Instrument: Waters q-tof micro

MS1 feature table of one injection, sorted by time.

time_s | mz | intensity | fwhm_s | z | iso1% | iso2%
306 | 836.567 | 5.6e3 | 4 | 1 | 48 | -
306 | 785.659 | 1.9e3 | 2 | - | - | -
306 | 888.648 | 8.6e3 | 2 | 1 | 52 | -
306 | 844.618 | 5.0e3 | 3 | 1 | 55 | -
306 | 816.575 | 4.0e3 | 3 | 1 | 40 | -
306 | 706.538 | 2.1e3 | 4 | 1 | 49 | -
306 | 765.560 | 1.9e3 | 3 | - | - | -
306 | 1142.386 | 1.9e3 | 4 | 1 | 67 | -
306 | 763.596 | 1.8e3 | 4 | - | - | -
306 | 804.659 | 1.6e3 | 2 | 1 | 66 | -
306 | 1155.880 | 1.6e3 | 2 | - | - | -
307 | 810.638 | 5.9e3 | 2 | - | - | -
307 | 818.601 | 7.1e3 | 3 | 1 | 52 | -
307 | 811.651 | 3.6e3 | 3 | - | - | -
307 | 776.548 | 3.4e3 | 3 | 1 | 69 | -
307 | 804.559 | 1.5e3 | 1 | - | - | -
307 | 1142.879 | 1.4e3 | 1 | 2 | 91 | -
307 | 747.116 | 1.6e3 | 4 | - | - | -
307 | 516.516 | 5.5e3 | 3 | 1 | 38 | -
307 | 1126.050 | 4.0e3 | 3 | - | - | -
307 | 613.556 | 2.1e3 | 3 | - | - | -
307 | 516.512 | 4.6e3 | 3 | 1 | 45 | -
307 | 1115.877 | 3.3e3 | 2 | 2 | 72 | -
307 | 721.232 | 1.8e3 | 2 | 2 | 88 | -
308 | 816.558 | 8.3e3 | 4 | 1 | 51 | -
308 | 719.543 | 3.1e3 | 1 | - | - | -
308 | 721.094 | 2.3e3 | 2 | - | - | -
308 | 751.612 | 1.4e3 | 1 | - | - | -
308 | 1129.897 | 1.4e3 | 1 | - | - | -
308 | 653.552 | 4.8e3 | 2 | - | - | -
308 | 1127.048 | 2.6e3 | 3 | - | - | -
308 | 721.239 | 1.9e3 | 2 | 2 | 84 | -
308 | 590.495 | 1.7e3 | 2 | - | - | -
308 | 810.631 | 5.5e3 | 3 | - | - | -
308 | 1128.381 | 2.8e3 | 3 | 1 | 91 | -
308 | 1115.376 | 2.6e3 | 3 | 1 | 90 | -
308 | 537.531 | 2.2e3 | 3 | - | - | -
308 | 481.461 | 1.5e3 | 2 | - | - | -
308 | 759.554 | 5.4e3 | 3 | - | - | -
308 | 814.560 | 1.7e3 | 2 | - | - | -
309 | 808.604 | 4.2e3 | 2 | - | - | -
309 | 828.641 | 4.0e3 | 9 | 1 | 22 | -
309 | 654.555 | 1.9e3 | 3 | - | - | -
309 | 1142.406 | 1.9e3 | 2 | - | - | -
309 | 811.559 | 1.8e3 | 4 | - | - | -
309 | 590.487 | 1.5e3 | 2 | 1 | 48 | -
309 | 862.632 | 9.2e3 | 3 | - | - | -
309 | 746.528 | 2.5e3 | 2 | 1 | 62 | -
309 | 848.639 | 2.3e3 | 3 | 1 | 49 | -
309 | 867.657 | 1.9e3 | 3 | - | - | -
309 | 818.579 | 4.0e3 | 2 | - | - | -
309 | 759.589 | 2.6e3 | 1 | - | - | -
309 | 806.597 | 1.9e3 | 5 | - | - | -
309 | 837.593 | 1.6e3 | 1 | - | - | -
309 | 810.565 | 3.7e3 | 5 | - | - | -
309 | 1141.902 | 1.6e3 | 3 | - | - | -
309 | 630.550 | 3.4e3 | 4 | - | - | -
309 | 914.664 | 1.9e3 | 2 | 1 | 63 | -
309 | 809.621 | 1.7e3 | 3 | - | - | -
310 | 817.569 | 2.6e3 | 1 | - | - | -
310 | 846.633 | 2.0e3 | 4 | 1 | 45 | -
310 | 629.552 | 1.0e4 | 3 | 1 | 43 | 15
310 | 718.546 | 7.6e3 | 3 | 1 | 31 | -
310 | 804.589 | 8.7e3 | 4 | 1 | 52 | -
310 | 800.551 | 8.6e3 | 3 | 1 | 57 | -
310 | 686.580 | 2.3e3 | 1 | - | - | -
310 | 814.539 | 2.2e3 | 2 | - | - | -
310 | 837.547 | 1.6e3 | 2 | - | - | -
310 | 876.591 | 4.4e3 | 3 | 1 | 61 | 26
310 | 637.555 | 3.1e3 | 3 | 1 | 50 | -
310 | 643.531 | 2.1e3 | 4 | - | - | -
310 | 756.593 | 1.8e3 | 2 | - | - | -
310 | 393.293 | 1.5e3 | 3 | - | - | -
310 | 896.691 | 1.5e3 | 1 | 1 | 63 | -
310 | 928.612 | 1.4e3 | 1 | - | - | -
311 | 660.558 | 9.5e3 | 3 | 1 | 44 | -
311 | 808.589 | 7.4e3 | 3 | 1 | 42 | -
311 | 392.294 | 6.9e3 | 3 | - | - | -
311 | 634.541 | 6.8e3 | 3 | 1 | 46 | -
311 | 484.283 | 3.6e3 | 3 | 1 | 36 | -
311 | 361.275 | 3.2e3 | 2 | 1 | 22 | -
311 | 612.547 | 3.0e3 | 3 | - | - | -
311 | 686.571 | 2.6e3 | 3 | 1 | 50 | -
312 | 639.497 | 1.9e3 | 3 | 1 | 40 | -
312 | 818.579 | 4.7e3 | 4 | - | - | -
312 | 762.532 | 2.9e3 | 3 | - | - | -
312 | 665.508 | 2.2e3 | 4 | 1 | 58 | -
312 | 655.568 | 1.9e3 | 5 | 1 | 54 | -
312 | 806.614 | 1.5e3 | 2 | - | - | -
312 | 606.557 | 1.4e3 | 6 | - | - | -
312 | 633.584 | 2.5e3 | 4 | - | - | -
312 | 819.572 | 2.3e3 | 1 | - | - | -
312 | 811.596 | 2.1e3 | 2 | - | - | -
312 | 681.487 | 1.6e3 | 3 | - | - | -
312 | 756.561 | 2.5e3 | 4 | - | - | -
312 | 436.284 | 2.4e3 | 2 | - | - | -
312 | 617.552 | 2.2e3 | 2 | - | - | -
313 | 390.278 | 4.4e3 | 4 | 1 | 25 | -
313 | 823.605 | 2.9e3 | 2 | - | - | -
313 | 843.601 | 1.4e3 | 2 | - | - | -
313 | 285.243 | 6.0e3 | 3 | - | - | -
313 | 735.573 | 4.7e3 | 3 | - | - | -
313 | 750.544 | 4.4e3 | 6 | 1 | 64 | -
313 | 850.576 | 3.4e3 | 2 | 1 | 38 | -
313 | 340.292 | 3.0e3 | 3 | - | - | -
313 | 820.622 | 1.0e4 | 5 | 1 | 56 | -
313 | 523.473 | 6.0e3 | 2 | 1 | 40 | -
313 | 718.571 | 3.1e3 | 4 | - | - | -
313 | 816.627 | 1.5e3 | 1 | - | - | -
313 | 902.584 | 1.4e3 | 2 | - | - | -
313 | 563.466 | 5.1e3 | 2 | 1 | 40 | -
313 | 558.512 | 2.9e3 | 3 | - | - | -
313 | 698.511 | 2.7e3 | 3 | 1 | 49 | -
313 | 816.573 | 1.8e3 | 4 | - | - | -
313 | 862.610 | 1.5e3 | 2 | - | - | -
314 | 561.527 | 1.1e4 | 3 | 1 | 42 | -
314 | 591.535 | 9.3e3 | 3 | 1 | 45 | -
314 | 364.262 | 8.7e3 | 3 | 1 | 23 | -
314 | 853.654 | 5.1e3 | 4 | - | - | -
314 | 746.515 | 3.0e3 | 2 | 1 | 51 | -
314 | 740.500 | 2.6e3 | 2 | 1 | 49 | -
314 | 629.546 | 1.8e3 | 3 | - | - | -
314 | 808.613 | 1.6e3 | 1 | - | - | -
314 | 832.633 | 1.4e3 | 2 | - | - | -
314 | 462.298 | 5.9e3 | 3 | - | - | -
314 | 593.517 | 3.1e3 | 3 | 1 | 43 | -
314 | 576.517 | 2.8e3 | 1 | - | - | -
314 | 811.642 | 9.6e3 | 2 | - | - | -
314 | 746.505 | 2.4e3 | 3 | 1 | 65 | -
314 | 836.537 | 1.9e3 | 4 | - | - | -
314 | 736.561 | 1.6e3 | 1 | - | - | -
314 | 339.291 | 1.1e4 | 4 | 1 | 27 | -
314 | 852.650 | 9.9e3 | 4 | - | - | -
314 | 846.605 | 5.7e3 | 2 | 1 | 40 | 46
314 | 854.652 | 2.4e3 | 2 | - | - | -
314 | 577.512 | 1.7e3 | 3 | - | - | -
314 | 808.577 | 1.6e3 | 1 | - | - | -
314 | 1155.986 | 1.5e3 | 2 | - | - | -
314 | 806.602 | 1.5e3 | 1 | - | - | -
314 | 665.462 | 1.4e3 | 2 | - | - | -
314 | 761.607 | 1.0e4 | 1 | - | - | -
314 | 567.498 | 3.5e3 | 3 | 1 | 44 | -
314 | 726.534 | 3.3e3 | 3 | - | - | -
314 | 708.514 | 2.0e3 | 3 | - | - | -
314 | 338.341 | 1.8e3 | 4 | - | - | -
314 | 874.634 | 1.8e3 | 2 | 1 | 60 | -
314 | 1156.976 | 1.7e3 | 1 | - | - | -
315 | 822.639 | 6.6e3 | 2 | - | - | -
315 | 524.541 | 5.7e3 | 2 | 1 | 36 | -
315 | 563.532 | 1.6e3 | 3 | - | - | -
315 | 575.508 | 9.2e3 | 4 | 1 | 35 | -
315 | 745.556 | 3.7e3 | 2 | - | - | -
315 | 149.024 | 2.4e3 | 8 | - | - | -
315 | 706.532 | 1.7e3 | 1 | - | - | -
315 | 631.472 | 1.1e4 | 2 | 1 | 35 | 16
315 | 721.509 | 2.2e3 | 5 | - | - | -
315 | 814.547 | 2.1e3 | 1 | - | - | -
315 | 803.568 | 1.8e3 | 1 | - | - | -
315 | 912.647 | 1.7e3 | 2 | - | - | -
315 | 102.128 | 2.2e3 | 3 | - | - | -
315 | 848.651 | 8.7e3 | 3 | 1 | 46 | -
315 | 757.588 | 2.7e3 | 2 | - | - | -
315 | 708.503 | 1.6e3 | 3 | - | - | -
316 | 706.564 | 4.8e3 | 4 | - | - | -
316 | 726.541 | 4.6e3 | 2 | - | - | -
316 | 802.574 | 4.0e3 | 2 | 1 | 51 | -
316 | 825.651 | 2.7e3 | 3 | - | - | -
316 | 812.533 | 1.9e3 | 2 | 1 | 48 | -
316 | 904.585 | 1.4e3 | 1 | - | - | -
316 | 886.630 | 3.5e3 | 2 | 1 | 61 | -
316 | 892.674 | 2.3e3 | 3 | - | - | -
316 | 839.563 | 1.5e3 | 6 | - | - | -
316 | 804.609 | 1.5e3 | 2 | - | - | -
316 | 776.558 | 6.0e3 | 2 | 1 | 45 | -
316 | 852.591 | 5.4e3 | 4 | - | - | -
316 | 730.571 | 6.9e3 | 8 | - | - | -
316 | 904.607 | 3.3e3 | 2 | - | - | -
316 | 825.659 | 3.1e3 | 4 | - | - | -
316 | 853.583 | 2.8e3 | 6 | 1 | 47 | -
316 | 563.542 | 2.7e3 | 4 | 1 | 39 | -
316 | 834.634 | 2.0e3 | 1 | - | - | -
317 | 878.590 | 8.4e3 | 3 | 1 | 47 | 20
317 | 840.573 | 4.6e3 | 6 | - | - | -
317 | 846.668 | 4.5e3 | 3 | 1 | 46 | -
317 | 613.556 | 2.5e3 | 3 | 1 | 30 | -
317 | 779.596 | 2.0e3 | 2 | - | - | -
317 | 820.588 | 8.5e3 | 2 | 1 | 46 | -
317 | 842.585 | 2.4e3 | 2 | - | - | -
317 | 769.582 | 2.3e3 | 2 | - | - | -
317 | 872.681 | 2.1e3 | 4 | 1 | 45 | -
317 | 895.573 | 1.8e3 | 2 | - | - | -
317 | 731.583 | 2.2e3 | 4 | - | - | -
317 | 678.545 | 8.7e3 | 2 | 1 | 52 | 12
317 | 834.545 | 1.9e3 | 2 | - | - | -
317 | 808.624 | 2.5e3 | 3 | - | - | -
317 | 759.567 | 2.3e3 | 5 | - | - | -
317 | 828.621 | 1.9e3 | 2 | - | - | -
318 | 841.578 | 2.3e3 | 6 | - | - | -
318 | 848.632 | 1.6e3 | 1 | - | - | -
318 | 799.593 | 6.6e3 | 2 | - | - | -
